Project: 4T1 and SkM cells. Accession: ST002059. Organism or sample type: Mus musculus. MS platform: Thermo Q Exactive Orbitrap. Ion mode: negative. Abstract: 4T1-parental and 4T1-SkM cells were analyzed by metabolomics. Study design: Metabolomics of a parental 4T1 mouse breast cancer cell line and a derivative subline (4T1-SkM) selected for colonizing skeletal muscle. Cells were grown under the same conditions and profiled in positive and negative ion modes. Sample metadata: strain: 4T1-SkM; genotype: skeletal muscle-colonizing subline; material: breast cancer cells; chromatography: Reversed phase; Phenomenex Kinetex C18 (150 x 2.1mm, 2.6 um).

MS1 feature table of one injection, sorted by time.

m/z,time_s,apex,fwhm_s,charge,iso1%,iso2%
425.291,155,3.4e4,2,1,29,-
439.306,155,3.3e4,2,-,-,-
451.307,155,1.2e4,1,-,-,-
299.259,155,9.4e3,3,-,-,-
583.513,155,7.6e4,3,1,49,-
349.205,155,1.3e4,3,-,-,-
661.491,155,7.0e3,3,-,-,-
727.610,155,5.3e3,3,-,-,-
107.035,156,6.0e4,4,-,-,-
92.024,156,2.7e4,5,-,-,-
91.029,156,1.8e4,4,-,-,-
299.223,156,1.7e4,3,-,-,-
80.024,156,6.3e3,3,-,-,-
321.205,156,6.2e3,3,-,-,-
108.055,156,3.9e3,3,-,-,-
84.027,156,3.9e3,4,-,-,-
116.892,156,2.0e3,7,-,-,-
150.001,156,3.8e3,26,-,-,-
624.204,156,3.4e3,4,-,-,-
459.327,156,3.1e3,5,-,-,-
344.979,156,2.8e3,6,-,-,-
789.507,156,2.6e3,3,-,-,-
131.035,157,7.7e4,2,-,-,-
145.051,157,5.9e4,3,1,6,-
130.040,157,5.7e4,2,-,-,-
133.051,157,4.5e4,4,-,-,-
132.055,157,4.3e4,3,-,-,-
157.051,157,3.5e4,3,-,-,-
120.055,157,3.5e4,3,-,-,-
122.035,157,3.2e4,2,-,-,-
109.039,157,2.7e4,4,-,-,-
121.051,157,2.4e4,3,-,-,-
118.040,157,2.3e4,5,-,-,-
171.067,157,2.2e4,4,-,-,-
120.019,157,2.2e4,3,-,-,-
134.035,157,2.2e4,2,-,-,-
147.067,157,2.1e4,3,-,-,-
773.535,157,2.1e4,5,1,54,13
297.243,157,2.0e4,2,-,-,-
159.067,157,1.9e4,4,-,-,-
186.078,157,1.8e4,4,-,-,-
172.062,157,1.5e4,4,-,-,-
136.050,157,1.5e4,4,-,-,-
124.050,157,1.5e4,4,-,-,-
170.046,157,1.4e4,2,-,-,-
144.056,157,1.3e4,2,-,-,-
156.030,157,1.2e4,3,-,-,-
146.035,157,1.2e4,3,-,-,-
163.062,157,1.2e4,4,-,-,-
158.046,157,1.1e4,2,-,-,-
184.062,157,1.1e4,2,-,-,-
173.046,157,1.1e4,3,-,-,-
132.019,157,1.0e4,3,-,-,-
161.046,157,1.0e4,2,-,-,-
110.035,157,1.0e4,4,-,-,-
213.089,157,9.5e3,4,-,-,-
107.024,157,9.3e3,6,-,-,-
198.078,157,9.3e3,3,-,-,-
173.082,157,9.0e3,5,-,-,-
105.044,157,9.0e3,3,-,-,-
138.066,157,8.6e3,3,-,-,-
150.066,157,8.5e3,8,-,-,-
149.046,157,8.1e3,4,-,-,-
135.030,157,7.6e3,2,-,-,-
175.062,157,7.4e3,5,-,-,-
200.093,157,7.1e3,7,-,-,-
161.082,157,7.0e3,5,-,-,-
196.062,157,6.7e3,3,-,-,-
210.078,157,6.3e3,4,-,-,-
187.061,157,6.1e3,3,-,-,-
160.062,157,6.0e3,4,-,-,-
134.071,157,5.8e3,3,-,-,-
227.105,157,5.4e3,2,-,-,-
177.077,157,5.4e3,5,-,-,-
142.040,157,5.2e3,3,-,-,-
162.066,157,5.1e3,3,-,-,-
183.067,157,4.9e3,4,-,-,-
185.082,157,4.9e3,3,-,-,-
121.039,157,4.8e3,3,-,-,-
199.073,157,4.8e3,5,-,-,-
96.055,157,4.3e3,3,-,-,-
165.077,157,4.3e3,3,-,-,-
164.046,157,4.0e3,3,-,-,-
190.073,157,3.5e3,3,-,-,-
237.089,157,3.2e3,4,-,-,-
165.040,157,2.7e3,4,-,-,-
389.525,157,2.3e3,3,-,-,-
239.060,157,8.7e3,2,-,-,-
129.037,157,3.0e3,13,-,-,-
613.382,157,2.3e3,10,-,-,-
90.008,158,1.8e4,2,-,-,-
93.008,158,9.7e3,4,-,-,-
329.249,158,2.0e4,2,-,-,-
221.081,158,3.7e3,17,-,-,-
780.571,158,3.2e3,3,-,-,-
609.529,159,2.6e4,2,1,50,-
641.091,159,8.9e3,2,-,-,-
552.273,159,5.4e3,5,-,-,-
185.118,159,4.2e3,29,-,-,-
327.180,159,3.8e3,24,-,-,-
526.203,159,3.7e3,3,-,-,-
99.924,159,1.0e4,5,-,-,-
419.319,159,7.3e3,11,-,-,-
180.989,159,6.0e3,9,-,-,-
157.991,159,4.8e3,7,-,-,-
846.614,159,4.3e3,29,-,-,-
171.011,159,3.9e3,10,-,-,-
309.174,159,3.7e3,9,-,-,-
155.082,159,3.6e3,7,-,-,-
145.086,159,3.4e3,15,-,-,-
240.077,159,3.0e3,2,-,-,-
590.338,159,2.5e3,3,-,-,-
525.311,159,2.4e3,2,-,-,-
242.220,160,1.4e4,4,-,-,-
125.899,160,1.1e4,9,-,-,-
110.035,161,8.0e3,2,-,-,-
224.803,161,6.5e3,6,-,-,-
79.956,161,5.5e3,11,-,-,-
455.277,161,5.3e3,7,-,-,-
105.044,161,5.0e3,2,-,-,-
116.070,161,4.1e3,7,-,-,-
156.004,161,3.8e3,22,-,-,-
418.300,161,3.0e3,14,-,-,-
87.044,161,2.9e3,8,-,-,-
159.040,161,2.6e3,4,-,-,-
223.020,161,2.6e3,4,-,-,-
389.519,161,2.5e3,3,-,-,-
131.035,162,4.0e4,2,-,-,-
92.024,162,3.9e4,3,-,-,-
130.040,162,3.7e4,2,-,-,-
90.008,162,3.3e4,2,-,-,-
118.931,162,3.0e4,8,-,-,-
122.035,162,2.3e4,2,-,-,-
119.034,162,2.1e4,51,-,-,-
116.971,162,2.0e4,17,-,-,-
93.008,162,1.6e4,2,-,-,-
134.035,162,1.6e4,3,-,-,-
740.524,162,1.3e4,7,1,49,-
99.924,162,1.2e4,16,-,-,-
107.024,162,1.2e4,3,-,-,-
117.018,162,1.1e4,6,-,-,-
158.081,162,4.7e3,23,-,-,-
113.988,162,3.7e3,17,-,-,-
128.003,162,3.4e3,11,-,-,-
833.610,162,2.8e3,4,-,-,-
132.922,162,2.1e3,8,-,-,-
301.238,162,3.1e3,3,-,-,-
807.503,162,2.8e3,4,-,-,-
856.607,162,2.8e3,7,-,-,-
129.029,162,2.0e3,3,-,-,-
365.248,163,7.3e4,2,-,-,-
571.513,163,4.8e4,2,1,34,-
367.244,163,2.3e4,2,-,-,-
299.259,163,1.4e4,2,-,-,-
635.544,163,1.2e4,2,-,-,-
792.577,163,1.1e4,33,-,-,-
337.205,163,9.6e3,2,-,-,-
287.223,163,7.3e3,3,-,-,-
173.117,163,3.5e3,20,-,-,-
129.018,163,1.9e3,3,-,-,-
102.018,163,2.0e3,6,-,-,-
125.899,164,9.6e3,3,-,-,-
182.921,164,3.8e3,12,-,-,-
780.571,164,2.4e3,2,-,-,-
90.008,164,1.9e4,6,-,-,-
427.306,164,1.3e4,3,-,-,-
451.266,164,6.6e3,7,-,-,-
162.019,164,3.4e3,18,-,-,-
297.244,164,2.8e3,8,-,-,-
415.307,165,4.6e4,3,1,24,-
391.262,165,2.0e4,2,-,-,-
597.529,165,1.6e4,3,1,59,-
155.873,165,1.5e4,12,-,-,-
441.322,165,1.2e4,4,1,42,-
136.862,165,1.1e4,14,-,-,-
833.519,165,1.0e4,10,1,59,-
244.985,165,8.4e3,7,-,-,-
417.279,165,7.1e3,4,-,-,-
144.991,165,6.2e3,15,-,-,-
230.986,165,5.6e3,4,-,-,-
130.991,165,5.6e3,12,-,-,-
452.328,165,4.6e3,16,-,-,-
459.327,165,4.1e3,10,-,-,-
590.338,165,3.3e3,3,-,-,-
908.550,165,3.1e3,3,-,-,-
282.208,165,2.9e3,11,-,-,-
105.018,165,2.7e3,20,-,-,-
572.407,165,2.5e3,4,-,-,-
221.067,165,2.5e3,10,-,-,-
108.995,165,9.0e4,7,-,-,-
136.890,165,6.0e4,10,-,-,-
248.080,165,4.7e4,2,2,31,-
132.867,165,4.4e4,16,-,-,-
118.931,165,3.3e4,4,-,-,-
223.798,165,2.8e4,19,-,-,-
134.864,165,2.6e4,15,-,-,-
221.800,165,1.7e4,14,-,-,-
160.934,165,1.5e4,33,-,-,-
241.073,165,1.4e4,3,-,-,-
225.796,165,1.3e4,11,1,25,-
298.943,165,1.3e4,14,-,-,-
194.988,165,1.1e4,17,-,-,-
132.899,165,9.5e3,6,-,-,-
93.008,165,9.0e3,4,-,-,-
157.871,165,6.9e3,14,-,-,-
393.312,165,6.2e3,13,-,-,-
246.122,165,6.0e3,2,-,-,-
187.006,165,5.7e3,3,-,-,-
80.915,165,5.5e3,7,-,-,-
79.956,165,4.7e3,7,-,-,-
294.982,165,4.3e3,34,-,-,-
344.979,165,3.0e3,4,-,-,-
425.185,165,2.9e3,4,-,-,-
147.945,165,2.6e3,10,-,-,-
151.014,165,2.3e3,7,-,-,-
130.050,165,2.2e3,4,-,-,-
307.195,165,2.1e3,10,-,-,-
450.263,166,2.7e4,9,-,-,-
612.386,166,7.7e3,35,-,-,-
136.947,166,7.7e3,6,-,-,-
600.204,166,7.2e3,5,-,-,-
871.534,166,6.5e3,7,-,-,-
558.237,166,5.0e3,6,-,-,-
213.089,166,4.4e3,3,-,-,-
870.623,166,4.0e3,8,-,-,-
671.351,166,3.8e3,13,-,-,-
443.259,166,3.3e3,4,-,-,-
822.566,166,3.1e3,17,-,-,-
663.487,166,4.2e3,16,-,-,-
568.266,166,2.8e3,3,-,-,-
529.277,166,2.6e3,4,-,-,-
860.538,167,1.1e4,13,-,-,-
80.024,167,5.1e3,6,-,-,-
677.449,167,3.4e3,14,-,-,-
134.071,167,3.3e3,5,-,-,-
377.272,167,3.0e3,3,-,-,-
867.540,167,3.0e3,4,-,-,-
108.055,167,2.9e3,6,-,-,-
85.003,167,2.7e3,5,-,-,-
305.249,167,8.7e4,3,1,26,-
131.035,167,7.8e4,3,-,-,-
130.040,167,4.1e4,4,-,-,-
120.019,167,2.8e4,3,-,-,-
122.035,167,2.6e4,4,-,-,-
157.051,167,2.3e4,2,-,-,-
134.035,167,1.8e4,4,-,-,-
118.040,167,1.4e4,5,-,-,-
184.062,167,9.8e3,5,-,-,-
161.046,167,8.2e3,6,-,-,-
129.031,167,7.7e3,2,-,-,-
166.016,167,7.2e3,2,-,-,-
194.048,167,4.8e3,9,-,-,-
138.030,167,4.1e3,13,-,-,-
331.264,168,5.4e4,2,1,24,-
528.274,168,8.7e3,4,-,-,-
719.487,168,5.7e3,6,-,-,-
403.264,168,3.9e3,3,-,-,-
227.041,168,3.3e3,10,-,-,-
145.032,168,2.8e3,11,-,-,-
791.524,168,2.3e3,7,-,-,-
249.153,168,2.2e3,3,-,-,-
283.104,168,1.9e3,6,-,-,-
92.024,168,3.1e4,3,-,-,-
91.029,168,1.7e4,7,-,-,-
536.381,168,1.5e4,53,-,-,-
521.391,168,1.3e4,14,-,-,-
96.055,168,5.0e3,6,-,-,-
775.549,168,3.9e3,11,-,-,-
254.221,168,2.8e3,5,-,-,-
165.077,168,2.5e3,5,-,-,-
178.880,168,2.3e3,8,-,-,-
293.249,169,9.7e3,2,-,-,-
187.097,169,3.7e3,23,-,-,-
389.097,170,3.1e3,11,-,-,-
129.975,170,2.8e3,6,-,-,-
140.985,170,4.0e4,76,-,-,-
392.284,170,3.2e4,50,-,-,-
859.535,170,1.8e4,15,-,-,-
341.270,170,1.2e4,3,-,-,-
104.952,170,7.4e3,7,-,-,-
172.957,170,7.4e3,17,-,-,-
443.259,170,3.4e3,8,-,-,-
780.571,170,3.2e3,6,-,-,-
182.029,170,3.0e3,5,-,-,-
761.561,170,3.0e3,5,-,-,-
181.036,170,2.9e3,7,-,-,-
572.407,170,2.1e3,5,-,-,-
129.037,170,1.9e3,3,-,-,-
375.094,170,1.9e3,4,-,-,-
845.610,171,1.1e4,27,-,-,-
909.550,171,7.0e3,11,1,58,-
745.503,171,3.5e3,11,-,-,-
173.117,171,3.0e3,9,-,-,-
155.082,171,2.6e3,9,-,-,-
435.333,171,4.2e3,2,-,-,-
240.082,171,2.7e3,3,-,-,-
287.080,172,2.0e3,4,-,-,-
462.351,172,3.2e3,4,-,-,-
141.923,172,2.9e3,11,-,-,-
353.199,172,2.5e3,4,-,-,-
171.019,173,3.8e3,13,-,-,-
142.050,173,2.4e3,6,-,-,-
125.899,173,1.2e4,7,-,-,-
143.990,173,3.3e3,15,-,-,-
248.973,173,2.6e3,5,-,-,-
96.921,173,2.5e3,9,-,-,-
100.003,174,2.5e3,4,-,-,-
323.220,174,3.5e4,3,1,15,-
291.210,174,3.0e4,2,-,-,-
315.254,174,2.7e4,2,1,26,-
337.236,174,2.5e4,2,-,-,-
313.192,174,2.0e4,3,-,-,-
807.602,174,4.2e3,2,-,-,-
149.046,174,3.6e3,5,-,-,-
113.988,174,3.2e3,8,-,-,-
138.030,174,2.7e3,3,-,-,-
107.035,175,7.2e4,2,-,-,-
729.626,175,3.9e4,2,1,65,18
92.024,175,3.7e4,2,-,-,-
90.008,175,2.3e4,2,-,-,-
242.176,175,2.0e4,2,-,-,-
91.029,175,1.4e4,2,-,-,-
495.318,175,1.2e4,3,-,-,-
561.438,175,1.2e4,3,-,-,-
104.024,175,1.1e4,4,-,-,-
108.019,175,1.1e4,4,-,-,-
293.206,175,1.0e4,2,-,-,-
107.024,175,1.0e4,2,-,-,-
315.188,175,8.5e3,2,-,-,-
173.082,175,7.3e3,3,-,-,-
161.046,175,6.4e3,2,-,-,-
175.062,175,5.6e3,4,-,-,-
614.563,175,5.4e3,3,-,-,-
146.071,175,5.4e3,3,-,-,-
160.062,175,4.3e3,3,-,-,-
199.073,175,4.2e3,3,-,-,-
171.011,175,4.2e3,6,-,-,-
227.104,175,4.0e3,4,-,-,-
210.078,175,4.0e3,2,-,-,-
166.993,175,4.0e3,30,-,-,-
249.153,175,3.8e3,5,-,-,-
119.024,175,3.7e3,2,-,-,-
90.026,175,3.6e3,12,-,-,-
133.039,175,2.8e3,2,-,-,-
188.057,175,2.5e3,3,-,-,-
126.904,175,5.0e4,11,-,-,-
441.262,175,1.4e4,9,-,-,-
159.067,175,1.1e4,3,-,-,-
144.056,175,7.1e3,4,-,-,-
869.555,175,6.3e3,13,1,56,-
159.030,175,5.7e3,4,-,-,-
143.035,175,5.5e3,3,-,-,-
182.046,175,4.1e3,2,-,-,-
252.100,175,4.0e3,4,-,-,-
557.497,175,3.8e3,3,-,-,-
162.066,175,3.4e3,7,-,-,-
237.089,175,3.0e3,3,-,-,-
136.963,175,2.0e3,6,-,-,-
537.489,176,1.1e4,2,-,-,-
156.056,176,3.5e3,7,-,-,-
162.019,176,2.8e3,16,-,-,-
377.237,176,7.8e4,2,1,21,-
317.225,176,3.2e4,2,-,-,-
443.356,176,2.7e4,2,-,-,-
563.505,176,2.1e4,1,-,-,-
349.236,176,2.0e4,2,-,-,-
755.642,176,1.9e4,3,1,62,-
319.222,176,9.7e3,2,-,-,-
343.267,176,3.9e3,3,-,-,-
132.019,176,3.3e3,4,-,-,-
363.251,177,1.4e4,3,-,-,-
341.270,177,6.6e3,2,-,-,-
521.333,177,6.0e3,3,-,-,-
339.208,177,5.5e3,3,-,-,-
587.454,177,4.9e3,2,-,-,-
241.072,177,1.8e4,4,-,-,-
125.899,177,1.2e4,5,-,-,-
513.363,177,4.3e3,8,-,-,-
144.066,177,3.4e3,25,-,-,-
208.105,177,3.4e3,21,-,-,-
164.034,177,3.3e3,9,-,-,-
157.025,177,2.6e3,5,-,-,-
102.018,177,2.2e3,2,-,-,-
526.294,178,6.9e4,9,1,35,9
755.527,178,3.9e3,11,-,-,-
172.097,178,3.5e3,9,-,-,-
250.145,178,2.5e3,2,-,-,-
126.904,178,5.4e4,5,-,-,-
99.007,178,4.0e3,19,-,-,-
185.154,178,3.4e3,6,-,-,-
142.974,178,3.3e3,6,-,-,-
209.102,178,3.2e3,8,-,-,-
822.563,178,3.1e3,9,-,-,-
332.175,178,3.0e3,4,-,-,-
279.163,178,2.8e3,4,-,-,-
452.294,178,2.7e3,7,-,-,-
156.066,178,2.7e3,10,-,-,-
462.351,178,2.3e3,6,-,-,-
447.334,179,3.5e3,7,-,-,-
156.004,179,3.5e3,6,-,-,-
